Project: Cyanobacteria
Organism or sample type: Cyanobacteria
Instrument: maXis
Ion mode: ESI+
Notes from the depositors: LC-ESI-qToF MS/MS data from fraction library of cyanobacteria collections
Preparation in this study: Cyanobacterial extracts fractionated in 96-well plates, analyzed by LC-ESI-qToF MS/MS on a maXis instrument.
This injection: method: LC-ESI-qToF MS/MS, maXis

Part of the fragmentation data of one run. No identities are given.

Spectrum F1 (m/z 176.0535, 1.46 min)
106.9987 = 1000; 97.9943 = 731; 137.0007 = 730; 146.0056 = 667; 101.0030 = 539; 116.0046 = 428; 137.9990 = 412; 147.0043 = 247; 117.0040 = 237; 107.9970 = 213; 98.9943 = 155; 125.0100 = 151; 148.0035 = 149; 118.0000 = 92; 140.0100 = 83; 145.9830 = 83; 126.0099 = 78; 109.9922 = 77; 116.0713 = 71; 150.9763 = 71; 45.0543 = 69; 100.0722 = 69; 156.9567 = 69; 134.9390 = 66; 138.9995 = 66; 144.0793 = 66; 99.9906 = 63; 120.0122 = 63; 108.9928 = 60; 139.8218 = 60; 150.0097 = 60; 66.9954 = 59; 138.8330 = 56

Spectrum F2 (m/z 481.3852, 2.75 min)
181.1394 = 1000; 315.0865 = 1000; 216.1077 = 983; 403.0173 = 933; 210.1270 = 883; 278.1991 = 883; 289.1588 = 867; 430.2369 = 867; 172.0757 = 850; 238.1169 = 834; 373.0927 = 834; 436.2504 = 817; 450.2162 = 817; 364.8931 = 800; 181.0885 = 784; 431.0958 = 784; 462.2520 = 784; 465.1956 = 784; 286.1103 = 767; 314.9206 = 767; 370.0895 = 767; 401.0624 = 767; 404.1365 = 767; 420.4540 = 767; 197.0017 = 750; 229.0761 = 750; 240.9840 = 750; 299.0250 = 750; 404.6607 = 750; 462.1621 = 750; 279.0856 = 734; 235.0259 = 717; 267.1241 = 717; 437.0820 = 717; 383.0821 = 700; 398.2065 = 700

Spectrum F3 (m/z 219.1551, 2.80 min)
217.1027 = 1000; 168.0461 = 827; 162.9714 = 670; 138.9972 = 653; 178.9442 = 645; 105.0695 = 620; 196.9525 = 595; 128.9032 = 554; 125.0981 = 529; 186.0977 = 529; 179.0460 = 521; 134.9559 = 513; 162.0570 = 479; 147.0731 = 471; 176.9489 = 463; 147.0369 = 446; 123.0237 = 438; 165.0980 = 438; 168.9191 = 438; 177.0214 = 438; 199.0233 = 430; 143.0923 = 422; 167.0699 = 422; 177.0733 = 422; 134.9776 = 413; 136.9918 = 413; 140.0713 = 413; 163.0667 = 413; 158.0546 = 405; 122.0546 = 380; 196.0422 = 380; 140.0007 = 372; 203.1001 = 372; 104.0542 = 364; 164.9677 = 364; 171.1478 = 364

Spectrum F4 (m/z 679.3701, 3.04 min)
351.2144 = 1000; 432.2280 = 834; 377.1869 = 647; 362.3784 = 637; 589.1542 = 637; 661.1837 = 588; 534.1323 = 579; 209.0437 = 510; 444.2573 = 510; 478.2066 = 510; 585.1682 = 510; 353.2439 = 500; 548.2231 = 500; 588.1592 = 500; 205.0811 = 481; 265.1437 = 481; 462.7007 = 481; 528.1948 = 481; 577.1631 = 481; 285.1815 = 470; 462.2386 = 470; 564.3287 = 470; 566.1831 = 470; 605.1478 = 470; 664.3041 = 470; 406.2011 = 461; 419.1979 = 461; 518.2548 = 461; 170.0794 = 451; 190.0513 = 451; 364.1114 = 451; 412.2888 = 451; 585.7465 = 451; 393.2188 = 441; 472.1560 = 441; 496.7359 = 441

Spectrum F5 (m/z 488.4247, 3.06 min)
470.2866 = 1000; 470.2002 = 990; 413.2651 = 796; 486.6985 = 631; 413.1904 = 611; 251.1900 = 592; 236.0609 = 573; 371.3956 = 573; 129.0794 = 553; 318.0956 = 553; 486.2390 = 553; 181.1420 = 544; 305.2189 = 515; 162.0898 = 505; 299.1622 = 505; 414.2730 = 505; 480.2497 = 505; 141.1046 = 495; 150.0364 = 495; 314.1863 = 495; 285.0708 = 476; 485.2773 = 476; 242.1033 = 466; 450.0512 = 466; 121.1001 = 456; 347.1450 = 456; 397.1150 = 456; 159.1118 = 447; 291.0515 = 447; 313.0869 = 447; 398.1069 = 447; 211.0653 = 437; 231.0376 = 437; 297.0599 = 437; 309.0757 = 437; 340.1663 = 437

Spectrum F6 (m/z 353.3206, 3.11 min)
351.2126 = 1000; 351.1735 = 799; 164.0819 = 309; 149.1315 = 299; 279.2021 = 283; 306.1860 = 278; 297.0291 = 273; 299.1453 = 273; 320.1928 = 268; 160.9948 = 263; 171.1176 = 263; 215.8707 = 263; 324.1606 = 263; 274.0988 = 258; 160.1300 = 247; 266.1751 = 247; 268.1395 = 247; 147.0826 = 242; 173.1290 = 242; 205.1268 = 242; 245.1219 = 242; 300.1234 = 242; 331.0971 = 242; 195.0293 = 237; 221.1146 = 237; 268.9448 = 237; 281.1016 = 237; 299.1074 = 237; 99.0814 = 232; 109.0634 = 232; 262.0555 = 232; 211.0971 = 227; 136.0965 = 222; 141.1235 = 222; 219.8944 = 222; 253.1649 = 222

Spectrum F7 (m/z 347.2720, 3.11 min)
345.1650 = 1000; 331.1914 = 897; 345.2078 = 826; 165.0893 = 818; 231.1043 = 818; 327.1852 = 770; 105.0687 = 627; 109.0613 = 619; 133.0612 = 603; 177.0897 = 603; 327.1595 = 579; 215.1054 = 571; 149.0962 = 555; 313.1804 = 532; 315.1637 = 532; 228.0953 = 524; 289.1857 = 500; 330.1745 = 476; 201.1311 = 468; 257.1058 = 460; 335.0807 = 460; 181.0975 = 445; 260.1360 = 445; 117.0703 = 429; 175.1152 = 429; 273.1049 = 429; 155.0273 = 421; 300.1441 = 421; 275.1342 = 413; 182.1100 = 405; 261.1125 = 405; 301.1460 = 405; 231.9883 = 397; 329.0366 = 397; 94.0412 = 389; 113.0959 = 389

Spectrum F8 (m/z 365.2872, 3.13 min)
363.1761 = 1000; 289.1405 = 889; 207.0978 = 872; 205.0851 = 672; 233.1148 = 487; 319.1509 = 445; 222.1235 = 402; 278.1429 = 388; 349.2004 = 363; 207.1293 = 349; 257.1240 = 345; 119.0819 = 338; 287.1252 = 334; 135.0807 = 327; 177.1261 = 306; 281.1325 = 295; 322.1683 = 295; 247.1255 = 285; 149.0548 = 281; 331.1885 = 278; 333.1654 = 278; 321.1676 = 274; 234.1160 = 267; 189.0887 = 260; 277.1322 = 245; 303.1937 = 238; 127.0753 = 235; 252.1370 = 228; 329.1756 = 224; 203.8577 = 217; 277.0981 = 217; 295.1419 = 213; 305.1769 = 210; 123.0589 = 203; 210.1268 = 203; 235.1310 = 203

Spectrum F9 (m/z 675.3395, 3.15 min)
543.1239 = 1000; 544.1198 = 959; 554.1503 = 820; 321.1663 = 754; 673.2362 = 664; 616.1378 = 647; 570.1430 = 574; 219.1424 = 541; 395.1700 = 541; 658.5211 = 508; 499.1776 = 492; 197.0488 = 484; 542.1593 = 459; 363.1777 = 451; 349.1494 = 443; 160.1222 = 434; 615.1356 = 434; 328.1742 = 426; 361.2048 = 426; 556.1301 = 426; 576.1581 = 426; 588.1563 = 426; 657.2372 = 426; 199.1295 = 410; 237.1135 = 410; 293.1118 = 410; 383.1826 = 410; 526.1539 = 410; 527.2985 = 402; 672.3898 = 402; 219.1029 = 394; 352.2159 = 394; 350.0943 = 385; 373.2304 = 385; 530.1489 = 385; 622.2709 = 385

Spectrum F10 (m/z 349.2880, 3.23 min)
347.1816 = 1000; 207.0991 = 299; 261.1461 = 184; 261.1115 = 156; 109.1029 = 153; 331.1868 = 151; 179.1072 = 146; 161.0555 = 140; 347.2601 = 119; 303.1532 = 117; 262.1499 = 109; 314.1830 = 107; 177.0904 = 106; 165.0852 = 104; 230.1163 = 104; 315.1935 = 104; 269.1735 = 102; 151.1059 = 101; 301.1344 = 101; 178.0330 = 99; 308.2159 = 98; 329.1761 = 98; 149.0944 = 96; 156.9857 = 96; 221.1250 = 91; 330.1387 = 91; 117.8769 = 88; 168.0847 = 88; 206.0853 = 88; 276.1089 = 88; 291.1161 = 88; 199.1102 = 86; 233.1871 = 86; 239.0573 = 86; 307.0956 = 86; 311.1642 = 86

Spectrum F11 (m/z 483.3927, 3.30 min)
383.1755 = 1000; 275.0717 = 530; 384.1802 = 385; 305.1353 = 290; 286.0927 = 252; 481.2509 = 202; 455.2624 = 197; 236.1444 = 144; 251.2118 = 132; 401.2129 = 130; 349.1723 = 127; 198.1452 = 109; 269.1011 = 109; 469.2785 = 109; 211.1017 = 108; 242.1432 = 106; 203.0543 = 98; 409.1540 = 98; 147.1234 = 96; 149.0969 = 95; 109.0674 = 93; 217.0432 = 91; 95.0917 = 90; 201.1111 = 90; 320.1817 = 90; 234.1082 = 88; 368.0246 = 88; 164.9341 = 87; 359.2132 = 87; 154.9825 = 85; 255.0931 = 85; 303.7603 = 85; 325.2329 = 85; 456.2698 = 85; 138.0298 = 83; 145.0648 = 83

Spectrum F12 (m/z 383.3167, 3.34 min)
203.1028 = 1000; 204.1079 = 166; 221.1127 = 105; 273.1868 = 75; 291.1918 = 71; 279.1230 = 69; 305.1288 = 59; 305.0621 = 52; 333.8540 = 51; 253.1139 = 47; 265.1351 = 47; 268.1294 = 47; 374.7157 = 47; 123.0831 = 46; 249.1127 = 44; 266.1099 = 44; 202.9523 = 43; 187.1574 = 43; 171.0797 = 42; 181.1193 = 42; 205.1088 = 42; 301.1857 = 42; 189.0814 = 41; 325.1809 = 41; 244.1240 = 40; 261.0769 = 40; 308.0233 = 40; 272.1223 = 39; 216.1775 = 38; 246.1538 = 38; 267.0878 = 38; 317.1307 = 38; 350.1688 = 38; 44.9288 = 37; 208.1039 = 37; 229.0807 = 37

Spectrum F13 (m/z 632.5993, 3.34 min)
630.4152 = 1000; 621.2764 = 531; 629.3273 = 435; 307.1857 = 377; 547.2913 = 343; 349.1931 = 304; 149.0241 = 290; 293.0573 = 280; 389.2043 = 280; 271.9779 = 270; 209.0579 = 266; 277.1233 = 266; 408.2824 = 266; 250.1691 = 256; 367.1815 = 256; 453.1670 = 251; 629.4139 = 251; 305.1782 = 246; 495.2865 = 246; 375.2666 = 241; 385.0272 = 241; 424.1988 = 241; 615.2234 = 241; 193.0777 = 237; 373.2112 = 237; 607.7982 = 237; 177.0862 = 232; 185.1133 = 232; 187.0703 = 232; 274.1941 = 232; 485.2855 = 232; 523.2172 = 232; 207.0947 = 227; 271.1581 = 227; 333.0765 = 227; 306.0569 = 222

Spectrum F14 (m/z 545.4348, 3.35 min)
471.2194 = 1000; 331.0999 = 550; 543.2782 = 459; 472.2206 = 218; 185.0418 = 209; 403.1518 = 177; 201.0357 = 159; 464.1875 = 151; 415.1578 = 150; 443.1945 = 142; 508.9703 = 130; 373.1493 = 119; 526.2728 = 116; 416.1660 = 106; 528.2964 = 104; 387.1667 = 102; 444.2013 = 102; 527.2806 = 102; 401.1786 = 96; 525.2682 = 95; 275.0677 = 93; 318.0946 = 93; 483.2675 = 91; 392.1347 = 90; 184.0754 = 88; 345.1205 = 88; 462.2118 = 85; 473.2220 = 81; 272.1236 = 79; 173.0426 = 76; 295.1006 = 76; 309.1652 = 74; 457.2069 = 73; 413.9583 = 71; 259.0873 = 70; 469.1850 = 70

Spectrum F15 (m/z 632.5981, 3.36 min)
436.2501 = 1000; 630.4128 = 941; 307.2000 = 822; 365.1889 = 673; 630.3585 = 673; 616.2902 = 634; 463.1847 = 624; 416.2294 = 584; 262.1811 = 564; 336.1232 = 545; 307.1303 = 535; 501.6886 = 535; 231.0679 = 525; 240.2585 = 525; 291.1940 = 525; 621.7801 = 525; 368.2732 = 515; 401.2295 = 515; 135.8993 = 505; 168.1233 = 505; 265.0369 = 505; 274.0297 = 505; 508.2658 = 505; 511.2892 = 495; 622.7830 = 495; 247.0903 = 485; 329.1702 = 485; 485.7683 = 485; 200.0630 = 475; 269.1243 = 475; 286.1434 = 475; 305.1945 = 475; 334.1453 = 475; 309.2191 = 465; 410.2834 = 465; 492.4482 = 465

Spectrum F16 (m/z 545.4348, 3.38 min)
471.2200 = 1000; 331.0989 = 783; 443.1871 = 783; 185.0404 = 501; 201.0379 = 408; 543.2807 = 384; 387.1639 = 279; 527.2806 = 255; 291.2126 = 223; 277.1446 = 212; 543.2105 = 207; 231.1012 = 202; 236.1509 = 188; 473.2189 = 183; 369.1559 = 178; 203.0546 = 175; 218.0865 = 172; 258.0735 = 170; 332.1031 = 167; 407.1700 = 162; 360.1321 = 159; 416.6721 = 159; 405.0408 = 154; 271.1093 = 149; 525.2620 = 149; 542.2439 = 149; 276.0790 = 143; 299.2003 = 141; 322.2005 = 141; 315.1641 = 138; 373.1547 = 138; 259.0742 = 135; 365.2045 = 135; 181.0215 = 133; 221.1147 = 133; 96.0158 = 130

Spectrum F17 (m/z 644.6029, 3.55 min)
361.1957 = 1000; 269.2093 = 817; 315.1642 = 789; 579.5657 = 775; 600.6243 = 775; 149.0972 = 733; 371.1926 = 733; 247.0844 = 718; 309.1982 = 718; 464.3204 = 704; 467.1975 = 704; 297.1836 = 690; 354.2097 = 690; 481.2139 = 690; 345.1424 = 676; 290.1697 = 662; 498.2142 = 662; 292.0912 = 648; 120.0558 = 634; 359.1608 = 634; 450.2034 = 634; 192.0399 = 620; 279.1623 = 620; 430.1914 = 620; 468.2733 = 620; 230.1253 = 606; 259.1519 = 606; 288.1464 = 606; 123.0413 = 592; 291.1976 = 592; 474.2080 = 592; 642.2792 = 592; 153.1256 = 578; 204.1022 = 578; 366.1953 = 578; 408.1664 = 578

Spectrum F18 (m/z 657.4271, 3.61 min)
525.2133 = 1000; 511.2292 = 696; 655.3436 = 509; 480.2421 = 497; 527.2593 = 444; 182.0233 = 438; 570.2365 = 438; 611.2371 = 433; 184.0240 = 427; 539.2304 = 421; 554.2430 = 409; 537.2019 = 374; 537.2406 = 362; 215.1374 = 351; 393.1871 = 345; 569.2366 = 345; 227.1225 = 339; 373.1865 = 339; 607.3080 = 339; 288.2237 = 304; 625.2181 = 304; 165.0466 = 292; 347.2300 = 292; 475.2870 = 292; 198.1341 = 286; 215.1695 = 286; 275.1472 = 286; 538.2614 = 286; 570.3047 = 286; 164.0105 = 281; 526.2213 = 281; 598.2387 = 281; 290.1219 = 275; 319.0756 = 275; 431.1695 = 269; 437.2686 = 269

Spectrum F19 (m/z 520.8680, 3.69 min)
492.7410 = 1000; 431.6838 = 944; 336.1745 = 897; 401.1301 = 813; 506.7241 = 701; 491.7311 = 673; 485.1899 = 635; 376.1659 = 570; 265.1018 = 523; 417.1923 = 514; 308.6982 = 504; 407.2746 = 504; 381.1529 = 495; 456.1887 = 495; 222.1278 = 486; 396.1959 = 486; 410.6949 = 476; 319.2004 = 467; 269.1180 = 458; 317.7020 = 458; 411.2072 = 458; 414.9357 = 458; 485.2907 = 458; 327.6667 = 448; 365.3658 = 448; 426.3086 = 448; 478.2202 = 448; 320.1645 = 439; 351.2612 = 439; 404.1925 = 439; 405.6900 = 439; 417.6964 = 439; 518.6675 = 439; 119.0789 = 430; 244.1249 = 430; 273.1708 = 430

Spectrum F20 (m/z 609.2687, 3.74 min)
410.0799 = 1000; 222.0191 = 593; 412.0786 = 378; 376.1202 = 308; 411.0834 = 279; 368.0878 = 260; 413.0856 = 195; 268.1866 = 173; 366.0927 = 164; 374.0962 = 152; 579.2254 = 137; 235.0654 = 135; 283.1022 = 133; 134.0983 = 128; 505.1199 = 128; 218.1129 = 125; 487.2561 = 125; 498.2860 = 125; 567.1277 = 125; 289.1392 = 123; 320.9766 = 123; 352.0334 = 123; 554.3386 = 123; 594.3326 = 123; 264.8652 = 118; 607.3109 = 118; 228.1133 = 116; 197.0295 = 113; 229.0730 = 113; 232.1368 = 113; 411.2693 = 113; 562.3738 = 113; 576.1360 = 113; 340.0379 = 111; 342.0478 = 111; 367.1767 = 111

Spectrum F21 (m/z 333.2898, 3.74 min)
331.1888 = 1000; 315.1934 = 790; 179.9675 = 728; 159.0742 = 657; 149.0916 = 567; 181.0969 = 511; 199.1073 = 441; 189.1400 = 427; 135.0794 = 420; 200.1250 = 420; 243.1384 = 420; 230.0226 = 413; 331.7068 = 413; 195.1043 = 399; 206.0911 = 392; 137.0976 = 385; 214.9595 = 385; 295.0435 = 378; 162.1354 = 371; 115.0532 = 364; 211.1507 = 364; 178.9447 = 357; 159.1194 = 350; 161.1062 = 350; 171.1159 = 350; 185.0973 = 350; 161.1362 = 343; 163.0411 = 343; 165.0902 = 336; 124.1074 = 329; 209.1589 = 329; 157.0679 = 322; 182.0285 = 322; 193.1277 = 322; 209.0524 = 322; 141.1235 = 315

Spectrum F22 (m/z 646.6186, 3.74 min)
644.4357 = 1000; 643.2758 = 704; 643.3279 = 524; 644.3231 = 429; 644.2640 = 423; 335.2228 = 416; 424.8224 = 376; 197.1329 = 349; 279.0957 = 342; 553.3787 = 336; 233.0806 = 322; 309.1281 = 322; 316.2391 = 322; 567.2302 = 322; 191.0823 = 309; 249.0785 = 309; 304.3401 = 309; 321.2155 = 309; 103.0377 = 302; 281.9818 = 302; 147.1164 = 295; 198.1315 = 295; 275.1276 = 295; 547.3943 = 295; 584.2886 = 295; 643.1870 = 295; 186.0975 = 289; 301.1757 = 289; 142.0729 = 282; 152.0293 = 282; 211.1000 = 282; 237.0188 = 282; 332.1842 = 282; 333.2185 = 282; 348.1021 = 282; 555.2573 = 282

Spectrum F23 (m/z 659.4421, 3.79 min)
501.2535 = 1000; 657.2597 = 858; 599.2675 = 561; 333.2123 = 542; 574.3566 = 535; 524.2386 = 522; 561.1721 = 510; 572.2590 = 510; 521.2089 = 497; 543.2505 = 490; 486.2167 = 484; 389.1879 = 445; 571.2607 = 426; 555.2513 = 406; 437.7190 = 400; 581.2346 = 400; 151.1183 = 393; 527.2673 = 393; 643.2889 = 393; 391.6705 = 387; 485.2201 = 381; 543.2181 = 374; 556.2637 = 374; 485.6726 = 368; 533.7712 = 368; 239.0391 = 361; 325.2404 = 361; 383.0007 = 348; 365.0429 = 342; 399.6852 = 342; 406.1110 = 342; 472.1959 = 342; 558.2770 = 342; 308.1792 = 335; 573.2723 = 335; 337.1642 = 329

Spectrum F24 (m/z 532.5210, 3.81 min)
514.3727 = 1000; 236.1487 = 828; 498.3786 = 570; 430.2782 = 364; 515.3773 = 279; 499.3805 = 233; 412.2679 = 177; 496.3647 = 166; 291.1618 = 163; 332.2144 = 133; 418.2823 = 125; 144.0998 = 124; 431.2893 = 115; 372.2353 = 106; 331.0539 = 96; 201.0805 = 85; 139.0746 = 84; 130.0829 = 81; 220.0480 = 80; 290.1633 = 80; 303.2340 = 78; 255.0872 = 76; 391.2096 = 76; 308.1799 = 74; 332.7104 = 74; 384.2433 = 74; 247.2168 = 71; 265.0403 = 71; 420.7152 = 71; 237.1170 = 70; 273.2070 = 70; 312.2321 = 70; 246.1512 = 69; 334.7169 = 69; 403.2703 = 69; 497.3814 = 69

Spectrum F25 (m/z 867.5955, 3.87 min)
453.1673 = 1000; 454.1703 = 274; 437.1927 = 176; 455.1667 = 166; 456.1586 = 84; 457.1666 = 42; 430.2079 = 34; 454.2986 = 30; 720.4879 = 30

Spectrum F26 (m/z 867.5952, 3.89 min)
453.1668 = 1000; 454.1711 = 307; 437.1911 = 152; 455.1670 = 139; 453.2782 = 51; 438.1971 = 46; 865.4808 = 44; 460.2129 = 38; 457.2557 = 33

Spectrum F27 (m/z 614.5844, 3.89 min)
365.2524 = 1000; 437.1931 = 1000; 271.1028 = 753; 133.0635 = 739; 287.1306 = 739; 459.1725 = 739; 351.1712 = 726; 512.6536 = 712; 238.9865 = 699; 612.2285 = 699; 470.2689 = 671; 562.2230 = 644; 287.0025 = 630; 442.2008 = 630; 164.1049 = 616; 343.2044 = 616; 354.2021 = 616; 375.2286 = 603; 454.1552 = 603; 491.1511 = 603; 299.1970 = 589; 308.1460 = 589; 358.2128 = 589; 248.0324 = 575; 536.2235 = 575; 441.1303 = 562; 470.5019 = 562; 495.3005 = 562; 504.2368 = 562; 612.3550 = 562; 181.0938 = 548; 328.8775 = 548; 488.2010 = 548; 495.1499 = 548; 139.1098 = 534; 280.1638 = 534

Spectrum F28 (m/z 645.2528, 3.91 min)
643.2745 = 1000; 410.0771 = 393; 412.0748 = 293; 609.1067 = 236; 612.1157 = 181; 611.1006 = 169; 437.1957 = 140; 411.0846 = 132; 565.2399 = 121; 413.0752 = 103; 595.2435 = 101; 489.1936 = 91; 610.1141 = 90; 222.0159 = 85; 174.1201 = 84; 611.2646 = 83; 524.2423 = 78; 537.2520 = 78; 594.2546 = 78; 626.2724 = 78; 566.2426 = 77; 438.1967 = 74; 436.1545 = 72; 556.2657 = 72; 345.1866 = 70; 514.3337 = 70; 300.2291 = 68; 413.1354 = 68; 625.2597 = 67; 273.0753 = 66; 301.1100 = 66; 366.1647 = 66; 393.0744 = 66; 489.8906 = 66; 575.2194 = 66; 226.1073 = 65

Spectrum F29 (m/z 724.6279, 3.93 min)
437.1912 = 1000; 438.1924 = 481; 439.2002 = 117; 367.1515 = 71; 361.1599 = 65; 384.6724 = 65; 396.0253 = 65; 415.2233 = 64; 151.0912 = 62; 231.0951 = 61; 266.0226 = 61; 721.9943 = 61; 520.6403 = 60; 520.1456 = 59; 313.1749 = 58; 310.2311 = 55; 364.0887 = 55; 292.9112 = 54; 659.3074 = 54; 312.2565 = 53; 345.1385 = 52; 422.1772 = 52; 513.1130 = 52; 303.1160 = 51; 309.1666 = 51; 313.2101 = 50; 333.1967 = 50; 375.1476 = 50; 407.1779 = 50; 452.8245 = 50; 202.0521 = 48; 252.0233 = 48; 201.1170 = 47; 520.7311 = 47; 586.1995 = 47; 603.3969 = 47

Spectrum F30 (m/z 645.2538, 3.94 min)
643.2720 = 1000; 410.0799 = 796; 609.1097 = 754; 411.0787 = 596; 437.1937 = 446; 412.0782 = 392; 434.6840 = 353; 435.1918 = 317; 611.1042 = 311; 367.6535 = 293; 514.3281 = 272; 567.2021 = 249; 222.0196 = 240; 206.1110 = 233; 629.3745 = 230; 367.0827 = 228; 233.0805 = 219; 612.0936 = 213; 438.1892 = 198; 565.1147 = 192; 602.3268 = 183; 322.0896 = 180; 439.2331 = 177; 306.1638 = 174; 313.1864 = 174; 224.0325 = 171; 280.2105 = 171; 453.1419 = 168; 474.3159 = 165; 521.1396 = 165; 434.1767 = 162; 163.1071 = 159; 300.1114 = 156; 380.7059 = 156; 543.5788 = 156; 637.2761 = 153

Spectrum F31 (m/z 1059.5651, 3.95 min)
645.0867 = 1000; 647.0831 = 685; 609.1080 = 540; 646.0898 = 341; 611.1045 = 275; 648.0865 = 220; 649.0789 = 213; 610.1183 = 167; 650.0789 = 76; 612.1066 = 58; 437.1949 = 53; 651.0757 = 45; 649.1956 = 38; 412.0723 = 34

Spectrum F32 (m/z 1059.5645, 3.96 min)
645.0880 = 1000; 647.0840 = 680; 646.0904 = 251; 648.0859 = 228; 609.1094 = 138; 649.0807 = 135; 611.1046 = 61; 610.1162 = 47; 612.1069 = 34; 650.0808 = 32

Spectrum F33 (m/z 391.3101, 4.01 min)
191.0671 = 1000; 247.1275 = 312; 357.2026 = 301; 374.2123 = 297; 245.1146 = 211; 287.1631 = 188; 231.0942 = 186; 205.0811 = 180; 373.1908 = 180; 369.2018 = 176; 305.1286 = 167; 342.1859 = 167; 190.0986 = 165; 274.1187 = 155; 303.1201 = 144; 192.0717 = 142; 235.1387 = 142; 285.1063 = 138; 242.1126 = 132; 241.1043 = 125; 235.1021 = 121; 313.1737 = 117; 166.0723 = 113; 126.0881 = 111; 151.0357 = 111; 257.1186 = 111; 132.0601 = 109; 221.0703 = 109; 230.9560 = 109; 119.0506 = 107; 229.0068 = 107; 248.0966 = 107; 315.1535 = 105; 161.0983 = 103; 167.0595 = 103; 169.9809 = 103

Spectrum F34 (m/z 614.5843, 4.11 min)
343.2376 = 1000; 125.0958 = 701; 612.4092 = 670; 428.2210 = 650; 365.2614 = 598; 313.1750 = 567; 413.2230 = 557; 147.0464 = 536; 291.1670 = 536; 351.1075 = 536; 294.2410 = 526; 556.3430 = 516; 210.1154 = 505; 221.0289 = 505; 477.1112 = 505; 611.2034 = 485; 346.1819 = 475; 355.1727 = 475; 517.3270 = 475; 452.9814 = 464; 209.1158 = 454; 375.2310 = 454; 582.2657 = 454; 276.2080 = 444; 444.1822 = 444; 424.0724 = 433; 463.2149 = 433; 204.1079 = 423; 211.1290 = 423; 271.1193 = 423; 331.1914 = 413; 537.2747 = 413; 612.2221 = 413; 149.0948 = 402; 303.0819 = 402; 317.1674 = 402

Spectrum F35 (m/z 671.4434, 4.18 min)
438.1950 = 1000; 553.2440 = 748; 437.1942 = 608; 584.2605 = 525; 439.1942 = 460; 669.2601 = 421; 525.2454 = 368; 554.2432 = 326; 496.2042 = 231; 526.2582 = 225; 305.1738 = 220; 160.0897 = 190; 634.0007 = 190; 293.1055 = 187; 552.2260 = 184; 298.1207 = 178; 315.1288 = 172; 537.2141 = 172; 214.9946 = 169; 438.8098 = 169; 125.1114 = 166; 548.1027 = 166; 669.4145 = 163; 247.1698 = 160; 422.1937 = 160; 551.2263 = 160; 136.9754 = 151; 231.1345 = 151; 341.1332 = 148; 251.0734 = 145; 215.0588 = 139; 217.0827 = 139; 344.1450 = 139; 357.1065 = 139; 534.2247 = 139; 382.2179 = 136

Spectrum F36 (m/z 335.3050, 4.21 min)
268.1200 = 1000; 284.1321 = 244; 291.1405 = 183; 275.1284 = 152; 269.1215 = 103; 320.1269 = 87; 267.1124 = 76; 223.0837 = 59; 333.2009 = 51; 276.1245 = 48; 306.1274 = 48; 253.1126 = 44; 224.0895 = 40; 230.1134 = 40; 237.1006 = 39; 238.1055 = 38; 203.0548 = 36; 317.2059 = 32; 135.1165 = 31; 281.1904 = 31; 169.1261 = 30; 231.0970 = 30

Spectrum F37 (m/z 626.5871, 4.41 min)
323.0988 = 1000; 624.4014 = 822; 421.1547 = 750; 454.5412 = 678; 271.1193 = 631; 269.1930 = 619; 361.2395 = 619; 130.9990 = 607; 385.1996 = 607; 199.0822 = 571; 590.3792 = 571; 329.1747 = 560; 307.8178 = 548; 373.1887 = 524; 452.0122 = 524; 611.2428 = 524; 293.2122 = 512; 403.0372 = 512; 278.0961 = 500; 355.1802 = 500; 355.2290 = 500; 316.1505 = 488; 321.1372 = 488; 343.1285 = 488; 364.1839 = 488; 161.0958 = 464; 247.2731 = 464; 341.2242 = 464; 549.1791 = 464; 236.0733 = 452; 455.1990 = 452; 262.1007 = 440; 321.1051 = 440; 349.2318 = 440; 353.1694 = 440; 466.7847 = 440

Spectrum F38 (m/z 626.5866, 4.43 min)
323.0958 = 1000; 285.1220 = 822; 348.2274 = 697; 333.2007 = 651; 343.1273 = 519; 405.6581 = 512; 145.1058 = 434; 210.1069 = 419; 299.1696 = 419; 287.1198 = 403; 410.1025 = 403; 184.0108 = 395; 217.1445 = 380; 267.1859 = 380; 322.3615 = 380; 463.7677 = 380; 551.0928 = 380; 139.0066 = 372; 192.1282 = 372; 218.1190 = 357; 372.0328 = 357; 286.1283 = 349; 407.2547 = 349; 441.1307 = 349; 249.0850 = 341; 289.1742 = 341; 307.2876 = 341; 288.1195 = 333; 329.1697 = 333; 187.1442 = 326; 205.0216 = 326; 317.2235 = 326; 337.1172 = 326; 596.8027 = 326; 199.1103 = 318; 304.8856 = 318

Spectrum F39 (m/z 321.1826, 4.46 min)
285.1226 = 1000; 287.1212 = 245; 286.1257 = 120; 283.1121 = 39; 131.0833 = 32; 162.9724 = 31; 264.1242 = 31

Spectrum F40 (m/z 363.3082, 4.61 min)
317.1719 = 1000; 361.1998 = 916; 261.1428 = 847; 276.1696 = 816; 361.2303 = 747; 221.1148 = 574; 325.1441 = 532; 346.2075 = 411; 287.1610 = 400; 249.1451 = 368; 345.2046 = 368; 222.1189 = 347; 203.1143 = 316; 189.0899 = 311; 318.1747 = 289; 331.1963 = 279; 149.0559 = 274; 231.1437 = 274; 181.0832 = 268; 257.0549 = 268; 321.2121 = 268; 152.0810 = 263; 321.6940 = 263; 148.0350 = 253; 205.1212 = 253; 226.1224 = 253; 107.0180 = 247; 107.0860 = 247; 206.0341 = 247; 283.0388 = 247; 190.0861 = 242; 203.1341 = 242; 210.0145 = 242; 225.1629 = 242; 221.0882 = 237; 232.9866 = 237
